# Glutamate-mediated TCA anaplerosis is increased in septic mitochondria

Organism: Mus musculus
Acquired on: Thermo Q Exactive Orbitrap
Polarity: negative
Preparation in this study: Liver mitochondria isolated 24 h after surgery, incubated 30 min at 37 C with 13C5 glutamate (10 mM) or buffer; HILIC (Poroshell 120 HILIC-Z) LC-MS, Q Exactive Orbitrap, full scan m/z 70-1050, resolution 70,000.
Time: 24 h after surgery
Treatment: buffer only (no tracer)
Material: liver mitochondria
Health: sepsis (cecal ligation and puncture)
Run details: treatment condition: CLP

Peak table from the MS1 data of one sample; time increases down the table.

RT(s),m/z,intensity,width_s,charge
487,103.040,4.2e6,4,-
487,305.024,1.3e6,108,-
487,203.024,4.8e5,110,-
487,119.035,4.1e5,4,-
487,142.999,3.4e5,10,-
487,85.030,3.1e5,460,-
487,636.385,3.0e5,6,1
488,387.028,4.9e5,89,-
488,536.286,4.6e5,6,-
490,173.010,2.3e5,11,-
490,175.025,1.5e6,18,1
490,142.999,4.5e5,3,-
492,119.035,4.8e5,4,-
492,202.027,4.4e5,108,-
492,172.135,2.0e5,9,-
493,321.131,2.1e6,5,1
493,299.007,8.6e5,25,-
493,343.113,7.0e5,5,1
493,335.085,2.9e5,8,-
493,365.096,2.8e5,5,-
493,135.030,2.7e5,24,-
493,89.025,1.7e6,129,1
493,187.109,6.8e5,9,1
493,99.009,5.1e5,207,-
493,313.103,4.7e5,8,1
493,171.028,4.5e5,120,-
493,248.097,2.9e5,5,-
493,187.042,2.4e5,119,-
493,95.025,2.1e5,270,-
493,134.025,2.1e5,493,-
494,365.158,2.3e5,5,-
495,253.082,2.6e5,8,-
496,212.076,2.7e6,11,-
496,247.113,7.3e5,7,1
497,218.007,3.5e5,120,-
497,183.028,2.6e5,114,-
498,343.092,4.0e6,5,1
498,221.094,1.7e6,7,1
498,365.075,1.0e6,5,1
498,347.124,9.9e5,7,1
498,290.116,3.8e5,7,1
498,406.098,3.7e5,7,1
498,287.995,2.3e5,119,-
498,429.127,2.1e5,6,-
499,324.095,2.1e6,7,1
499,169.012,2.2e5,131,-
500,288.158,2.0e5,8,-
501,96.970,2.9e6,9,-
503,116.973,4.9e5,81,-
503,157.012,4.6e5,97,-
503,105.020,3.3e5,48,-
504,229.070,4.7e5,37,1
504,119.035,4.4e5,23,-
505,185.044,2.3e6,69,-
505,223.021,1.9e6,120,1
505,291.990,4.9e5,91,1
505,267.047,3.9e5,68,-
505,201.039,3.0e5,34,-
505,96.970,4.2e6,4,-
506,355.089,4.9e5,5,1
506,349.050,2.3e5,58,-
506,78.959,2.3e6,9,-
507,327.118,4.4e5,6,1
507,349.100,3.7e5,7,1
507,201.125,3.1e5,6,-
507,591.180,2.6e5,4,1
508,267.097,1.3e6,6,1
508,317.113,4.9e5,7,1
508,423.114,2.0e5,41,-
509,409.051,2.6e5,5,-
509,247.094,2.4e5,5,-
509,327.047,1.3e6,5,1
509,152.996,2.0e5,5,-
510,212.076,2.7e6,8,-
511,341.110,2.3e6,59,-
511,401.132,9.6e5,56,1
511,278.116,7.0e5,6,1
512,298.178,1.4e6,8,-
512,483.135,4.3e5,40,-
512,155.002,3.6e5,147,-
513,160.999,2.5e5,27,-
513,178.973,2.6e6,11,-
513,279.568,1.4e6,4,2
513,342.113,2.8e5,59,-
513,234.136,2.5e5,12,-
513,299.182,2.0e5,7,-
514,174.114,1.5e6,7,1
514,560.143,1.5e6,5,1
514,582.124,9.6e5,4,1
514,390.103,3.3e5,4,-
514,261.030,2.7e5,69,-
514,232.976,2.3e5,214,-
515,308.100,2.1e6,5,1
515,147.030,3.4e5,4,-
515,282.959,9.0e5,8,-
515,191.020,4.1e5,9,-
515,129.020,3.6e5,10,-
515,200.955,3.4e5,15,-
515,305.003,2.2e5,10,-
516,212.076,2.6e6,15,-
